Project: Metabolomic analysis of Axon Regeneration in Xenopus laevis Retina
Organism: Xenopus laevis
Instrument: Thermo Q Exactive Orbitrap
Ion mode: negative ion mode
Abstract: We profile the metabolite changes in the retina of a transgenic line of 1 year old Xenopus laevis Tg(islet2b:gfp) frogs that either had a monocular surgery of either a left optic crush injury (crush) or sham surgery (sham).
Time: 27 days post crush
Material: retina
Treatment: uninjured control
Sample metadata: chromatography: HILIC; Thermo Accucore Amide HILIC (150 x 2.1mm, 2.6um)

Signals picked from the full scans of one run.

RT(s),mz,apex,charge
127,182.988,2.0e4,-
127,168.886,2.0e4,-
127,265.878,1.9e4,-
127,250.112,1.9e4,-
127,201.821,1.9e4,-
127,252.014,1.9e4,-
127,152.925,1.9e4,-
127,222.080,1.9e4,-
127,204.791,1.8e4,-
127,102.956,1.8e4,-
127,249.849,1.8e4,-
127,259.816,1.8e4,-
127,236.096,1.8e4,-
127,311.169,1.8e4,-
127,210.884,1.8e4,-
127,264.136,1.7e4,-
127,219.090,1.7e4,-
127,145.941,1.7e4,-
127,254.012,1.7e4,-
127,230.766,1.7e4,-
127,231.931,1.7e4,-
127,248.802,1.6e4,-
127,259.001,1.6e4,-
127,232.764,1.6e4,-
127,206.789,1.6e4,-
127,271.744,1.6e4,-
127,264.935,1.6e4,-
127,238.858,1.5e4,-
127,122.893,1.5e4,-
127,159.886,1.5e4,-
127,117.018,1.5e4,-
127,234.761,1.5e4,-
127,436.072,1.5e4,-
127,146.891,1.5e4,-
127,153.991,1.5e4,-
127,384.936,1.5e4,-
127,98.906,1.4e4,-
127,208.786,1.4e4,-
127,318.087,1.4e4,-
127,121.003,1.4e4,-
127,231.071,1.4e4,-
127,146.907,1.4e4,-
127,332.922,1.3e4,-
127,139.896,1.3e4,-
127,108.935,1.3e4,-
127,251.846,1.2e4,-
127,432.097,1.2e4,-
127,433.236,1.2e4,-
127,177.865,1.2e4,-
127,220.834,1.1e4,-
127,265.148,1.1e4,-
127,287.152,1.1e4,-
127,199.823,9.3e3,-
127,248.887,9.2e3,-
127,165.902,9.1e3,-
127,148.906,9.1e3,-
127,110.999,8.7e3,-
127,339.200,8.5e3,-
127,225.897,8.5e3,-
127,428.122,8.2e3,-
127,126.921,8.2e3,-
127,281.126,8.0e3,-
127,209.061,7.9e3,-
127,87.719,7.9e3,-
127,252.109,7.8e3,-
127,277.821,7.7e3,-
127,224.077,7.1e3,-
127,260.828,7.0e3,-
127,169.873,7.0e3,-
127,100.904,6.9e3,-
127,228.821,6.6e3,-
127,284.744,6.6e3,-
127,339.233,6.5e3,-
128,312.731,8.0e4,-
128,314.729,5.9e4,1
128,144.991,5.6e4,-
128,158.870,1.3e4,-
128,245.989,7.4e3,-
128,789.427,7.2e3,-
131,80.974,2.2e5,-
132,82.971,8.1e4,-
132,90.995,6.8e3,-
134,178.815,1.8e5,-
134,207.836,1.3e5,-
134,241.899,1.3e5,-
134,205.839,1.2e5,-
134,186.001,9.1e4,-
134,386.075,9.0e4,-
134,191.855,8.4e4,-
134,222.830,7.8e4,-
134,82.953,6.0e4,-
134,328.128,5.9e4,-
134,180.972,5.5e4,-
134,305.963,5.4e4,-
134,159.868,5.3e4,-
134,185.865,5.2e4,-
134,128.959,4.9e4,-
134,241.758,4.7e4,-
134,307.961,4.6e4,-
134,142.896,4.3e4,-
134,300.097,4.3e4,1
134,129.975,4.0e4,-
134,207.918,4.0e4,-
134,197.889,4.0e4,-
134,277.131,3.8e4,-
134,209.833,3.6e4,-
134,212.884,3.6e4,-
134,248.960,3.5e4,-
134,314.113,3.3e4,-
134,172.867,3.2e4,-
134,249.099,3.2e4,-
134,239.760,3.0e4,-
134,105.959,2.9e4,-
134,263.115,2.8e4,-
134,159.878,2.8e4,-
134,226.824,2.7e4,-
134,243.755,2.6e4,-
134,257.819,2.6e4,-
134,243.899,2.6e4,-
134,273.827,2.5e4,-
134,275.824,2.4e4,-
134,316.948,2.0e4,-
134,287.078,1.9e4,-
134,118.004,1.8e4,-
134,146.965,1.8e4,-
134,161.875,1.7e4,-
134,236.081,1.6e4,-
134,190.004,1.6e4,-
134,408.179,1.4e4,-
134,143.864,1.4e4,-
134,309.958,1.3e4,-
134,196.947,1.3e4,-
134,226.801,1.2e4,-
134,126.880,1.2e4,-
134,326.830,1.2e4,-
134,325.185,1.1e4,-
134,215.868,9.6e3,-
134,259.816,9.0e3,-
134,168.886,8.1e3,-
134,238.858,8.1e3,-
134,203.844,8.1e3,-
134,332.922,8.1e3,-
134,199.823,7.1e3,-
134,145.941,7.0e3,-
134,240.855,6.0e3,-
134,188.894,5.9e3,-
135,214.135,2.3e5,-
135,186.103,2.2e5,1
135,200.119,1.7e5,1
135,123.901,1.5e5,-
135,157.872,1.4e5,-
135,176.817,1.4e5,-
135,164.835,1.3e5,-
135,138.859,1.3e5,-
135,173.084,1.1e5,-
135,235.926,1.0e5,1
135,180.899,8.9e4,-
135,193.815,8.8e4,-
135,224.827,8.2e4,-
135,157.870,7.7e4,-
135,421.227,7.6e4,1
135,391.189,7.5e4,-
135,164.004,7.3e4,-
135,146.938,6.6e4,-
135,191.000,6.3e4,-
135,148.006,5.8e4,-
135,114.016,5.0e4,-
135,170.870,5.0e4,-
135,267.748,4.7e4,-
135,135.970,4.4e4,-
135,381.160,4.0e4,1
135,232.109,3.9e4,1
135,189.931,3.8e4,-
135,180.813,3.7e4,-
135,138.005,3.7e4,-
135,180.812,3.6e4,-
135,345.184,3.6e4,1
135,224.803,3.2e4,-
135,182.896,2.7e4,-
135,255.822,2.6e4,-
135,206.012,2.5e4,-
135,594.323,2.1e4,1
135,141.867,2.0e4,-
135,298.943,1.9e4,-
135,144.894,1.9e4,-
135,336.859,1.9e4,-
135,188.933,1.9e4,-
135,186.897,1.8e4,-
135,258.916,1.8e4,-
135,264.136,1.8e4,-
135,180.878,1.8e4,-
135,225.897,1.7e4,-
135,231.932,1.7e4,-
135,182.988,1.7e4,-
135,173.094,1.6e4,-
135,199.886,1.6e4,-
135,182.810,1.6e4,-
135,224.909,1.4e4,-
135,210.884,1.2e4,-
135,318.087,1.1e4,-
135,179.902,1.1e4,-
135,166.832,1.1e4,-
135,265.877,1.1e4,-
135,201.821,1.0e4,-
135,271.744,1.0e4,-
135,287.152,9.8e3,-
135,135.075,8.6e3,-
135,227.894,8.2e3,-
135,87.711,8.2e3,-
135,252.014,8.0e3,-
135,307.856,7.9e3,-
135,233.931,7.4e3,-
135,498.784,7.4e3,-
135,384.936,7.1e3,-
135,261.144,7.0e3,-
135,159.886,6.8e3,-
135,313.736,6.4e3,-
135,87.714,5.9e3,-
135,144.942,5.9e3,-
136,136.861,1.3e5,-
136,82.971,7.2e4,-
137,160.867,7.4e3,-
137,231.829,7.1e3,-
140,180.973,4.1e4,-
140,137.008,3.5e4,-
140,159.869,3.0e4,-
140,128.959,3.0e4,-
140,248.961,2.5e4,-
140,129.975,2.4e4,-
140,135.970,2.2e4,-
140,197.889,2.1e4,-
140,207.918,2.0e4,-
140,138.005,1.9e4,-
140,159.878,1.5e4,-
140,161.875,1.2e4,-
140,336.859,1.0e4,-
140,316.948,9.1e3,-
140,146.965,8.2e3,-
141,160.841,1.9e5,-
141,227.794,1.1e5,-
141,107.993,9.4e4,-
141,312.731,6.6e4,-
141,314.729,5.3e4,-
141,244.807,4.6e4,-
141,310.734,4.3e4,-
141,246.805,3.9e4,-
141,269.746,3.7e4,-
141,265.750,2.9e4,-
141,316.727,2.2e4,-
141,105.959,2.2e4,-
141,212.834,1.7e4,-
141,229.791,1.6e4,-
141,248.803,1.4e4,-
141,102.956,1.2e4,-
141,214.833,1.2e4,-
141,105.018,1.1e4,-
141,139.896,8.7e3,-
142,134.865,2.1e5,-
143,82.953,8.8e4,-
143,84.950,3.2e4,-
144,162.982,1.0e5,-
144,157.871,1.0e5,-
144,82.971,8.9e4,1
144,186.001,7.8e4,-
144,178.977,4.2e4,-
144,191.855,3.8e4,-
144,156.056,3.5e4,-
144,433.236,9.7e3,-
144,195.806,7.4e3,-
146,173.085,5.8e4,-
146,126.880,8.4e3,-
147,158.870,1.3e4,-
148,275.824,2.4e4,-
149,80.974,2.5e5,-
149,82.953,9.3e4,-
149,180.878,7.3e3,-
153,123.901,2.4e5,-
153,173.085,2.2e5,-
153,165.000,2.2e5,-
153,164.835,2.2e5,-
153,186.001,1.9e5,-
153,193.815,1.9e5,-
153,157.872,1.4e5,-
153,138.859,1.1e5,-
153,214.880,1.0e5,-
153,139.001,1.0e5,-
153,205.839,9.6e4,-
153,207.836,9.5e4,-
153,180.899,9.4e4,-
153,125.899,9.3e4,-
153,159.869,6.8e4,-
153,125.898,6.6e4,-
153,328.128,6.5e4,1
153,146.938,6.2e4,-
153,164.004,5.7e4,-
153,170.870,5.3e4,-
153,135.970,5.0e4,-
153,191.855,4.9e4,-
153,142.896,4.9e4,-
153,218.817,4.7e4,-
153,128.959,4.1e4,-
153,158.846,3.9e4,-
153,185.865,3.6e4,-
153,180.973,3.5e4,-
153,216.877,3.4e4,-
153,172.867,3.4e4,-
153,305.964,3.3e4,-
153,220.814,3.3e4,-
153,307.961,3.2e4,-
153,127.896,3.1e4,-
153,275.824,2.8e4,-
153,172.111,2.7e4,-
153,155.970,2.7e4,-
153,138.005,2.7e4,-
153,224.804,2.5e4,-
153,197.812,2.4e4,-
153,166.833,2.4e4,-
153,172.027,2.3e4,-
153,172.064,2.3e4,-
153,182.896,2.1e4,-
153,180.878,2.0e4,-
153,159.878,2.0e4,-
153,277.131,2.0e4,-
153,188.933,2.0e4,-
153,207.918,1.9e4,-
153,263.115,1.9e4,-
153,262.976,1.8e4,-
153,163.839,1.8e4,-
153,146.907,1.7e4,-
153,383.157,1.7e4,-
153,368.084,1.7e4,-
153,318.087,1.6e4,-
153,141.867,1.6e4,-
153,129.975,1.6e4,-
153,172.066,1.6e4,-
153,321.103,1.5e4,-
153,316.948,1.5e4,-
153,172.096,1.5e4,-
153,197.889,1.4e4,-
153,190.004,1.3e4,-
153,144.893,1.3e4,-
153,172.101,1.3e4,-
153,121.003,1.3e4,-
153,121.912,1.2e4,-
153,226.802,1.2e4,-
153,222.811,1.2e4,-
153,218.088,1.2e4,-
153,165.902,1.2e4,-
153,126.880,1.1e4,-
153,236.081,1.1e4,-
153,197.814,1.0e4,-
153,286.741,9.0e3,-
153,436.072,8.9e3,-
153,172.071,8.7e3,-
153,146.965,8.6e3,-
153,161.875,8.3e3,-
153,238.858,8.0e3,-
153,249.942,7.8e3,-
153,387.231,7.7e3,-
153,284.744,7.5e3,-
153,163.846,7.2e3,-
153,296.998,7.1e3,-
153,339.233,7.1e3,-
153,187.100,7.0e3,-
153,194.924,6.8e3,-
153,148.906,6.8e3,-
153,432.097,6.5e3,-
153,248.887,5.8e3,-
154,162.982,1.2e5,1
154,222.830,6.0e4,-
154,336.078,4.8e4,1
154,168.989,4.6e4,-
154,107.993,4.6e4,-
154,118.014,4.2e4,-
154,178.977,4.1e4,-
154,189.931,2.9e4,-
154,273.827,2.8e4,-
154,418.081,2.6e4,-
154,352.073,2.0e4,-
154,346.187,1.5e4,-
154,287.078,1.4e4,-
154,107.985,1.4e4,-
154,226.824,1.3e4,-
154,387.078,1.3e4,-
154,98.906,1.2e4,-
154,277.821,1.0e4,-
154,258.916,9.2e3,-
154,143.864,8.8e3,-
154,172.062,8.6e3,-
154,100.904,8.1e3,-
154,336.859,7.2e3,-
154,486.068,6.5e3,-
154,203.844,6.5e3,-
154,108.935,6.1e3,-
154,170.071,6.0e3,-
154,301.100,5.7e3,-
155,82.971,1.3e5,-
155,172.083,6.0e4,-
156,146.938,3.7e4,-
156,172.147,1.2e4,-
